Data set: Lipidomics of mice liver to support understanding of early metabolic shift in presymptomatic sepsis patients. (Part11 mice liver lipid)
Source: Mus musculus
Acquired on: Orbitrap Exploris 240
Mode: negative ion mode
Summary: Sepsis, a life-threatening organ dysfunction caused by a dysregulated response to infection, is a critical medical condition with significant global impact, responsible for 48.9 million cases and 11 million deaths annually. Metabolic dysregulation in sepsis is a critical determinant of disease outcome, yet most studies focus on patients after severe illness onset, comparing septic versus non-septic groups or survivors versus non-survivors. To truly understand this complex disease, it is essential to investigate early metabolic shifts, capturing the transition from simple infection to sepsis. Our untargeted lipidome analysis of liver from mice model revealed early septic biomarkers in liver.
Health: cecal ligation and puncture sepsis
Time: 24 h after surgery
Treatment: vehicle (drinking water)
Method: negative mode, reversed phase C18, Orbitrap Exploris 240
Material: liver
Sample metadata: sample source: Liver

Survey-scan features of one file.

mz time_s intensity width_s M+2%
491.359 240 9.7e4 11 -
537.268 240 9.4e4 5 -
221.889 240 8.9e4 10 -
417.244 240 8.6e4 5 -
611.167 240 8.0e4 3 -
444.106 241 4.9e5 5 94
412.192 241 3.8e5 5 -
495.221 241 3.7e5 5 -
402.163 241 3.1e5 5 31
445.239 241 2.0e5 5 -
803.104 241 1.9e5 4 77
731.065 241 1.5e5 4 67
454.134 241 1.4e5 5 62
504.116 241 1.3e5 4 68
283.264 241 1.2e5 4 -
505.053 241 1.0e5 4 42
733.486 241 9.3e4 3 -
650.458 241 8.8e4 3 -
721.126 242 2.4e5 4 82
425.169 242 1.4e5 5 -
641.108 242 1.2e5 4 46
748.146 242 1.2e5 4 43
428.187 242 9.7e4 5 -
231.932 242 9.5e4 56 -
219.892 242 8.4e4 15 -
755.115 242 1.6e5 4 47
885.489 243 1.2e5 4 -
947.459 243 7.6e4 3 -
438.208 244 1.3e5 5 -
271.007 244 8.5e4 56 -
470.121 245 1.8e5 5 97
409.205 245 9.1e4 4 -
655.159 246 3.5e5 5 44
521.237 246 1.9e5 4 -
548.171 246 1.1e5 5 -
471.254 246 9.6e4 4 -
546.174 246 8.3e4 4 -
221.025 246 4.2e5 57 -
604.461 246 3.5e5 4 9
431.033 246 2.8e5 4 25
297.047 246 2.5e5 4 -
313.078 246 2.1e5 5 18
521.082 246 1.7e5 4 31
510.197 246 1.1e5 5 60
593.122 246 1.1e5 4 -
254.957 246 9.5e4 41 -
719.149 246 8.8e4 4 76
306.937 246 8.2e4 24 -
461.116 246 7.4e4 4 -
764.550 247 1.5e5 4 15
669.119 247 7.9e4 4 53
228.960 248 1.5e5 21 -
745.118 248 1.3e5 3 -
519.103 248 1.1e5 5 20
219.845 248 3.5e5 41 -
221.842 248 2.3e5 42 -
607.328 248 7.4e4 41 -
758.080 249 1.1e5 3 93
711.161 249 9.3e4 4 -
752.048 249 7.6e4 3 -
748.052 250 1.7e5 3 103
725.122 250 1.4e5 6 46
604.461 254 8.6e4 4 -
793.502 256 1.9e5 5 19
257.819 259 1.2e5 41 -
671.099 260 3.3e5 7 54
574.451 260 2.2e5 5 -
924.038 260 7.9e4 7 -
215.868 261 1.3e5 39 -
209.834 262 7.4e4 39 -
916.007 262 2.5e5 7 53
905.113 263 4.8e5 7 68
914.009 263 2.2e5 6 -
803.104 263 1.3e5 6 61
877.116 263 9.6e4 6 64
905.979 263 9.5e4 5 58
831.113 264 2.5e5 5 49
789.144 264 7.9e4 7 -
800.142 264 1.9e5 8 35
824.005 265 1.1e5 5 84
837.489 265 8.0e4 5 -
774.021 266 4.6e5 5 77
753.964 266 2.1e5 5 -
815.972 266 1.3e5 5 41
813.974 266 1.1e5 5 -
784.049 266 1.1e5 5 -
593.122 266 1.1e5 4 55
786.998 266 9.9e4 5 77
780.043 266 7.6e4 4 55
761.997 266 7.4e4 5 -
755.961 266 3.0e5 5 52
805.076 266 1.7e5 4 56
769.148 266 1.7e5 5 43
203.087 266 1.5e5 8 -
722.050 266 1.3e5 3 44
788.074 266 1.3e5 5 98
639.128 266 1.1e5 5 -
640.128 266 9.4e4 4 -
695.130 267 2.4e5 4 31
618.477 270 2.6e5 5 10
